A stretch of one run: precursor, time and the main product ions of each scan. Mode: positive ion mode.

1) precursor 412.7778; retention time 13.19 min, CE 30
321.211 100
80.198 67
117.580 66
52.580 66
79.151 62
145.662 61
241.494 57

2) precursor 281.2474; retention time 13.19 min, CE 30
94.538 100
75.307 94
192.720 76
246.823 75
104.992 75
160.803 72

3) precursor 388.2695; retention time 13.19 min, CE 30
88.111 100
188.995 82
58.895 80
56.901 75

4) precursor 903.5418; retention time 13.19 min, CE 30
184.073 100
504.346 16
300.014 9
786.605 8
505.348 7
102.122 3
301.013 3
130.150 3
118.915 3

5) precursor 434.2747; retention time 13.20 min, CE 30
313.103 100
333.194 90
356.926 85
104.116 74
247.071 72

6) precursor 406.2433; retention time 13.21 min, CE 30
202.888 100
58.052 83
54.904 82
51.058 82
174.070 75

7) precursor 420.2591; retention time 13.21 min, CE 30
376.785 100
57.346 84
63.539 71

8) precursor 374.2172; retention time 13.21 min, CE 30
131.269 100
96.775 79
157.321 76
60.504 67

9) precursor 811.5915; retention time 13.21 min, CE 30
184.073 100
146.982 29
628.531 15
86.097 11
811.595 11
185.077 11
626.516 9
627.522 9
148.986 9
752.519 8

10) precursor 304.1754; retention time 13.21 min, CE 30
96.266 100
54.036 75
70.080 71
167.888 65

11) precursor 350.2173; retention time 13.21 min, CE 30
189.950 100
148.583 98
99.531 96
110.993 85

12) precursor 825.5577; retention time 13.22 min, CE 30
184.073 100
185.076 9

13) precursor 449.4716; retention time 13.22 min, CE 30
109.101 100
122.027 72
95.085 68
128.015 67
113.846 65

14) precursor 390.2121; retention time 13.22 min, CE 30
149.023 100
167.034 19
149.185 12
59.031 12

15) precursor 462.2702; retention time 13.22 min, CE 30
88.111 100
100.804 90
349.991 75
106.491 74
116.864 73

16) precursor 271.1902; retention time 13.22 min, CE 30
133.960 100
81.602 85
99.993 80
266.490 79
131.833 78
51.573 76

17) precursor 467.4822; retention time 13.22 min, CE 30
61.542 100
67.709 96
353.495 96
82.612 95

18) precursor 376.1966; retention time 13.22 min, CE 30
88.112 100
62.740 73
196.274 70
103.685 67
56.736 66
293.026 63

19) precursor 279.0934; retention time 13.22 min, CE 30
149.023 100
279.091 10
57.368 8
261.665 7
62.272 7

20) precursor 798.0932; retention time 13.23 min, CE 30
184.073 100

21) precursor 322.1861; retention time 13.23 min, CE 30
180.480 100
236.586 92
90.340 86
82.684 80
148.580 80
56.415 78
56.953 77

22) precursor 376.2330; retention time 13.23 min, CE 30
94.078 100
166.174 95
67.924 90
134.847 78

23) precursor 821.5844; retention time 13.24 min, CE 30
184.073 100
146.981 17
638.520 14
86.097 9
762.513 6
605.552 5
616.538 4
821.594 4

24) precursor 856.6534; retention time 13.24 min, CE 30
184.073 100
262.771 10
137.913 9
139.090 9
133.920 8
209.121 8

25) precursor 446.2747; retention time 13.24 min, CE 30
88.112 100
165.893 52
118.105 47
332.099 46

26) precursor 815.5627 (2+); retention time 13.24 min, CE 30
504.347 100
505.351 22
184.074 21
275.742 18
328.458 18
959.966 17
604.540 16
872.901 16
828.623 16
156.388 14

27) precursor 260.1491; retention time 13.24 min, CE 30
246.911 100
76.604 86
199.996 81

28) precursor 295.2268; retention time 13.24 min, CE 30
128.228 100
82.480 89
117.920 86
92.705 85

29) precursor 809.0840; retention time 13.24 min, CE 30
146.982 100
625.516 58
749.508 29
603.534 28
626.520 26
86.096 24
750.512 14
604.536 11
467.252 5
95.085 4

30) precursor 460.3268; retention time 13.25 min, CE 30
380.131 100
383.311 96
69.799 95
238.332 90
119.462 88
53.939 80

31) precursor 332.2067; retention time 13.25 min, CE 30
92.538 100
181.472 83

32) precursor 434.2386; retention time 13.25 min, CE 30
58.990 100
63.062 99
277.211 90
135.022 86

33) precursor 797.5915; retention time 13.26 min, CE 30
184.073 100
86.096 4

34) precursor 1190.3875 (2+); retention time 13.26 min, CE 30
184.073 100
808.582 28
504.348 23
749.511 20
625.516 20
809.581 15
786.607 12
626.518 11
649.519 9
2047.343 9

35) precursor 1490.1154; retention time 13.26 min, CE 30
184.073 100
760.583 8
185.077 5
786.597 5
160.005 4

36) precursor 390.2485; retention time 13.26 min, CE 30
149.024 100
315.310 12
71.086 12
90.083 11
348.343 10

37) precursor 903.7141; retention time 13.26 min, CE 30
184.073 100
504.346 18
786.606 11
301.010 9
300.014 9
505.346 4
276.096 4
146.009 3

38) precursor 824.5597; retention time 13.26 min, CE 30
184.073 100

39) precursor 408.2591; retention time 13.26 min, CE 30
58.732 100
371.062 99
75.603 85
119.599 84
130.522 80

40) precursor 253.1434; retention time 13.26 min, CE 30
235.547 100
152.478 98
239.845 97
89.523 91

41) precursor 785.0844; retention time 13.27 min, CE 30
184.073 100
615.535 13
146.982 5
86.096 4
170.058 3

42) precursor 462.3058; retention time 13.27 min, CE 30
189.787 100
82.491 97

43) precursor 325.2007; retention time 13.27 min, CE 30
150.837 100
54.466 97
57.588 87
50.659 87
65.193 86

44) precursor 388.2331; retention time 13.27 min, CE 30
88.112 100
58.690 37
109.710 36
311.651 35
236.671 35
55.974 35
94.264 32
63.537 31

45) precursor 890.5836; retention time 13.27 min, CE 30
808.585 100
625.518 99
146.982 83
749.509 70
184.073 37
847.779 25
222.764 24
532.773 24

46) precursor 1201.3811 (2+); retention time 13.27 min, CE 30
808.583 100
625.517 70
809.592 53
749.510 48
750.509 29
2163.079 17
184.072 14

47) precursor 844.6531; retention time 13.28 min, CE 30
184.073 100
786.602 8

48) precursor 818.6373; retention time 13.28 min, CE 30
184.073 100
760.585 8
248.949 5
256.857 5
520.001 5
629.294 4

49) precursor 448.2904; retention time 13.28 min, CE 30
88.112 100
396.825 83
287.374 73
106.739 68
61.685 59
95.217 58
57.459 58
196.760 58
271.398 53

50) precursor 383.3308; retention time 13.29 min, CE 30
383.332 100
92.381 22
70.318 21
67.158 21
306.860 21
91.549 21
285.543 20

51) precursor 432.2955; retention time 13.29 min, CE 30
88.112 100
159.065 48
169.188 43
77.983 40
102.128 38
182.960 37
330.725 34

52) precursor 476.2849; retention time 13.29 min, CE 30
52.288 100
149.854 93
102.274 91
52.223 87
93.536 85

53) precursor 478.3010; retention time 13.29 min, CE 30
88.112 100
272.232 31
271.757 24
306.891 23

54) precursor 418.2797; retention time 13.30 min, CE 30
88.112 100
99.993 95
80.238 86
169.535 86
117.674 84
144.777 80
302.942 80
97.503 75

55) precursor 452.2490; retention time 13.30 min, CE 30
83.305 100
239.151 97
51.938 90

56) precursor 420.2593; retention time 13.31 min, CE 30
176.999 100
59.730 94
195.160 94
92.121 91
170.365 85

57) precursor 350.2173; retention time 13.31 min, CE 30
177.512 100
59.962 99
81.464 93
109.098 91
149.085 90

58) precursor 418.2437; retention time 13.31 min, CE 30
51.890 100
95.737 93
138.177 93
240.571 93

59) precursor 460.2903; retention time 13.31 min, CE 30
159.066 100
383.316 93
75.831 48
54.570 46
98.512 43
59.061 42

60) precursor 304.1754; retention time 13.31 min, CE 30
96.985 100
120.543 83

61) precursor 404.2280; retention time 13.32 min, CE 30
88.112 100
126.417 58
88.297 53
58.645 53
186.368 49

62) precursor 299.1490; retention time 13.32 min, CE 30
59.215 100
239.093 86
103.060 81
193.539 76
50.487 75
60.696 73

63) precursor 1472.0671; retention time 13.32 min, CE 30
601.520 100
602.523 96
589.519 90
590.522 87
1412.170 28
184.075 27
150.010 20

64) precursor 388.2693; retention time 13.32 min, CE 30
88.112 100
270.900 45
217.084 42
227.085 41

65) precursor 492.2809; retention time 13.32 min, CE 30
102.127 100
219.732 49
248.472 48
61.518 45
297.885 44
85.393 43
95.571 42
65.546 42
69.553 42

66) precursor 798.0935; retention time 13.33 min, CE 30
184.073 100
86.096 3

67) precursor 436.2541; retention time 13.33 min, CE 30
149.023 100
71.086 39
139.971 36
332.932 31
102.983 30
113.059 30

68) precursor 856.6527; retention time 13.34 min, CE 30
184.073 100
91.752 11
522.612 11
130.489 11
224.797 10

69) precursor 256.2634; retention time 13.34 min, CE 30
256.262 100
154.972 21
54.044 18
194.009 18
196.026 17

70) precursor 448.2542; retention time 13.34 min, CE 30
88.112 100
113.060 41
146.017 34
406.874 32

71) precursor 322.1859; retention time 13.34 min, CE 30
101.403 100
122.520 96
66.007 90
56.108 90
146.629 88

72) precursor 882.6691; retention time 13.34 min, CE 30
184.073 100
130.757 19
249.665 17

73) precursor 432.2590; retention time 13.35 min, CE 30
88.112 100
69.966 45
63.262 43
73.866 41
414.873 38

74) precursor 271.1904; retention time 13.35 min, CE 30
124.549 100
81.431 87
77.080 86
242.125 81
60.249 80
56.778 79
141.564 77

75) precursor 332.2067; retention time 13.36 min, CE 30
76.141 100
181.087 100
69.341 97
202.924 92

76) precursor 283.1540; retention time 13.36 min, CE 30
283.151 100
204.130 92
52.992 86
100.039 73

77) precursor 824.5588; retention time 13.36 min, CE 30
184.073 100

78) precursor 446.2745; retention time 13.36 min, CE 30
88.112 100
102.127 58
59.060 56
59.485 50
180.574 46
177.322 45
63.803 36

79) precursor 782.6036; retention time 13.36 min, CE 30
184.073 100
146.982 43
599.501 26
577.521 17
723.492 16
86.096 12
641.547 7
95.085 5
188.225 3
281.842 3

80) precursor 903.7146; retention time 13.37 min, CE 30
184.073 100
504.346 17
439.791 8
171.146 7
155.137 7
301.013 7
786.602 7
146.166 6
97.933 6

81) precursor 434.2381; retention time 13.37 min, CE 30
88.112 100
83.870 58
97.064 52
277.187 49
106.978 49
386.948 49

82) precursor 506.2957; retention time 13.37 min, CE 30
88.112 100
497.656 53
224.130 52
60.724 50
102.416 50
77.175 49
98.260 47
61.701 46

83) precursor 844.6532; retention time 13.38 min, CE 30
184.073 100
786.602 7

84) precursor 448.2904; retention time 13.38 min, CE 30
88.112 100
327.038 31
263.317 28
290.800 27
334.175 25

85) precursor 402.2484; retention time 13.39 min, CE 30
88.112 100
260.002 63
102.127 63
59.060 61
91.989 55
123.080 47
95.963 45
97.978 43

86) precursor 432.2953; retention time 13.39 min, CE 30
88.112 100
343.766 21
407.513 20
108.272 20
61.551 20
56.038 18
153.558 18
74.576 17

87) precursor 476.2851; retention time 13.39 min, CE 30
88.112 100
59.060 97
102.128 75
107.004 55

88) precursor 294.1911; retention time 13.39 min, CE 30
166.455 100
105.012 91
162.789 86

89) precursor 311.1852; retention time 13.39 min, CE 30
98.228 100
57.476 100
220.091 93
51.660 92
50.807 89
51.960 86
187.030 83

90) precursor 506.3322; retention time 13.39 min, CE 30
88.112 100
293.193 26
123.081 26
56.951 22

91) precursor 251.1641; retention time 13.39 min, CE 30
75.709 100
61.158 94
235.179 93
67.015 80

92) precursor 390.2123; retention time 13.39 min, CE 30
149.023 100
88.112 20
71.086 16
167.035 9

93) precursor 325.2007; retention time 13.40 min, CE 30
229.203 100
267.158 97
247.261 95
53.905 88

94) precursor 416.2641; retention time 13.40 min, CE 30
88.112 100
59.060 38
70.311 33
401.346 33

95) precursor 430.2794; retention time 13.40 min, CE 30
88.112 100
86.589 53
89.201 52
259.556 48
65.015 47

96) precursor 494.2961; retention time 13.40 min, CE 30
386.993 100
368.706 75
449.963 75
453.836 75
142.009 74

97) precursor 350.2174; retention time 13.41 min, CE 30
186.834 100
66.247 89

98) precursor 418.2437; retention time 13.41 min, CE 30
88.112 100
98.268 66
84.274 59
70.956 55

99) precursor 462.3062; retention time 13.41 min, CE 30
88.112 100
102.128 74
206.907 55
104.965 49
99.044 48
165.058 47
118.141 43

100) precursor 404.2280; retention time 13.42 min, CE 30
88.112 100
99.044 64
268.154 56
77.900 52
64.990 50
212.059 49
353.186 48
255.219 47
228.107 47
74.096 46

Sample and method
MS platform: Thermo Orbitrap ID-X Tribrid
Sample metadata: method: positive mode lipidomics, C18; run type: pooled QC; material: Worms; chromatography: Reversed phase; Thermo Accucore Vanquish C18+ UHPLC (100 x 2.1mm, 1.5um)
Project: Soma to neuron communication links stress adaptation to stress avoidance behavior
